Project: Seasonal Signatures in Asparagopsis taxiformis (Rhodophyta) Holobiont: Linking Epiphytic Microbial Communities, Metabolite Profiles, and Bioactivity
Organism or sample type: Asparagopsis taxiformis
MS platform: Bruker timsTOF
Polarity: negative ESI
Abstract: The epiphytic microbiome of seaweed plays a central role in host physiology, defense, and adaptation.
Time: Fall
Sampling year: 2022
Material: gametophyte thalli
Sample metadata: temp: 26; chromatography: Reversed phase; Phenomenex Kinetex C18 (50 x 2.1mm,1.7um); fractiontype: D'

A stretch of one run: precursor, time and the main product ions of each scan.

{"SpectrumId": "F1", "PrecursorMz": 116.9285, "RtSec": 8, "masses": [116.9298], "heights": [100]}

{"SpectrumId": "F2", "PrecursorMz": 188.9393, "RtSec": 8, "masses": [126.9056], "heights": [100]}

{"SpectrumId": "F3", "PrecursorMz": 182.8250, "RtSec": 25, "masses": [182.8257], "heights": [100]}

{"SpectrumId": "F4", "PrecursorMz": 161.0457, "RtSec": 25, "masses": [117.0564], "heights": [100]}

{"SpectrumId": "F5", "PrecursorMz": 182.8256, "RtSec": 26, "masses": [181.8432, 182.8255], "heights": [42, 100]}

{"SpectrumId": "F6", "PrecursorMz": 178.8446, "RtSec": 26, "masses": [100.9273, 178.8454], "heights": [45, 100]}

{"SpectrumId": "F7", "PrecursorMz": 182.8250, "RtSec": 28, "masses": [161.6640, 182.8251], "heights": [6, 100]}

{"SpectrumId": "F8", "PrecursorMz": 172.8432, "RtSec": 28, "masses": [172.8459], "heights": [100]}

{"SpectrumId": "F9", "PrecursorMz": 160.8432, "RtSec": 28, "masses": [115.0404, 118.9115, 143.0345, 160.8426], "heights": [100, 42, 57, 94]}

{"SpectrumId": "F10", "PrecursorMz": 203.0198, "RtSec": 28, "masses": [141.0184], "heights": [100]}

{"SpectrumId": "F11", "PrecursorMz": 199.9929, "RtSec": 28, "masses": [172.0078], "heights": [100]}

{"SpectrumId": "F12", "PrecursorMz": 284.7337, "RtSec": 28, "masses": [103.0029, 113.0244, 126.9043, 131.0706, 141.0191, 142.0215, 159.0291, 182.8255, 184.8220, 201.9925, 203.0204], "heights": [56, 19, 35, 20, 62, 18, 44, 100, 27, 15, 33]}

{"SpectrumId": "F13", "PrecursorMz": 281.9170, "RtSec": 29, "masses": [131.0694, 141.0205, 159.0297, 180.8269, 199.9909, 203.0190], "heights": [33, 100, 42, 71, 25, 88]}

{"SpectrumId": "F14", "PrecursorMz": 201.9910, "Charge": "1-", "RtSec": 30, "masses": [102.0551], "heights": [100]}

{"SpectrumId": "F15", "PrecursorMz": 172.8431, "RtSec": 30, "masses": [100.0838, 101.0968, 102.0604, 128.8934, 172.8422], "heights": [26, 33, 8, 100, 84]}

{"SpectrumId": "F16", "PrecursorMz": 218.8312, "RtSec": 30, "masses": [126.9051, 172.8430, 174.8411], "heights": [9, 100, 61]}

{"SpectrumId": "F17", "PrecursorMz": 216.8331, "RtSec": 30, "masses": [126.9052, 170.8452, 172.8430, 174.8411], "heights": [4, 41, 100, 49]}

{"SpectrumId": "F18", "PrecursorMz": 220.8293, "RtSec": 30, "masses": [126.9052, 174.8410], "heights": [16, 100]}

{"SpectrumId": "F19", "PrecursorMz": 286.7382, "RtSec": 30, "masses": [103.0011, 126.9038, 176.9331, 182.8243, 184.8236, 286.7396], "heights": [6, 6, 6, 6, 7, 100]}

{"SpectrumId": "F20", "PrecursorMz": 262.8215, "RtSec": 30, "masses": [126.9051, 218.8316, 220.8294], "heights": [100, 80, 67]}

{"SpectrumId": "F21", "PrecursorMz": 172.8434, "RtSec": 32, "masses": [100.0798, 100.0878, 101.0974, 110.9706, 128.8937, 172.8427], "heights": [24, 32, 55, 16, 56, 100]}

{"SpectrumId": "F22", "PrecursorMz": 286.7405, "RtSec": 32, "masses": [126.9050, 286.7395], "heights": [2, 100]}

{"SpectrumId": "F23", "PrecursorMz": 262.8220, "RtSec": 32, "masses": [126.9052, 218.8318, 220.8293], "heights": [100, 75, 67]}

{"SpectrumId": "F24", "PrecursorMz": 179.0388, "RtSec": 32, "masses": [178.8441, 179.0383], "heights": [56, 100]}

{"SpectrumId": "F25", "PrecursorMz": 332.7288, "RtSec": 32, "masses": [126.9052, 332.7277], "heights": [100, 23]}

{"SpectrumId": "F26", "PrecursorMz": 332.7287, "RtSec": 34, "masses": [126.9052, 332.7262], "heights": [100, 17]}

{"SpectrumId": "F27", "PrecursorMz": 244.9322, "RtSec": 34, "masses": [126.9056], "heights": [100]}

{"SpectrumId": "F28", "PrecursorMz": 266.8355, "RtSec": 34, "masses": [126.9050], "heights": [100]}

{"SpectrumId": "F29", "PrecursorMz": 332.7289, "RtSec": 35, "masses": [126.9054, 332.7308], "heights": [100, 13]}

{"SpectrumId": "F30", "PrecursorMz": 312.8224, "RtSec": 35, "masses": [110.0222, 126.9050, 179.0579, 253.0925], "heights": [11, 100, 11, 20]}

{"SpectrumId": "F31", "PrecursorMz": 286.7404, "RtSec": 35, "masses": [286.7406], "heights": [100]}

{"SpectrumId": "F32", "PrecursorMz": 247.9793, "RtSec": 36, "masses": [126.9039], "heights": [100]}

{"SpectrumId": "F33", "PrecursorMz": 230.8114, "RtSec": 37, "masses": [110.0240, 126.9056, 230.8107], "heights": [22, 100, 53]}

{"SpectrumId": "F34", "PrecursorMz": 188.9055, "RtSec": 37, "masses": [126.9052], "heights": [100]}

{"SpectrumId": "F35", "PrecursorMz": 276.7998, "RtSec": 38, "masses": [126.9052, 276.8006], "heights": [100, 51]}

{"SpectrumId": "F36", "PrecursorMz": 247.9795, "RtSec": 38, "masses": [146.9921], "heights": [100]}

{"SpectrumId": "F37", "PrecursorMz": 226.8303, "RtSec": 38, "masses": [126.9051, 226.8314], "heights": [66, 100]}

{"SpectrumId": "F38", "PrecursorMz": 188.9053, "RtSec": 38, "masses": [126.9052], "heights": [100]}

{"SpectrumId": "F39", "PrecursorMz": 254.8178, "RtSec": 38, "masses": [126.9048], "heights": [100]}

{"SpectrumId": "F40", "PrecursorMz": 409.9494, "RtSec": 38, "masses": [126.9054, 254.8173], "heights": [100, 10]}
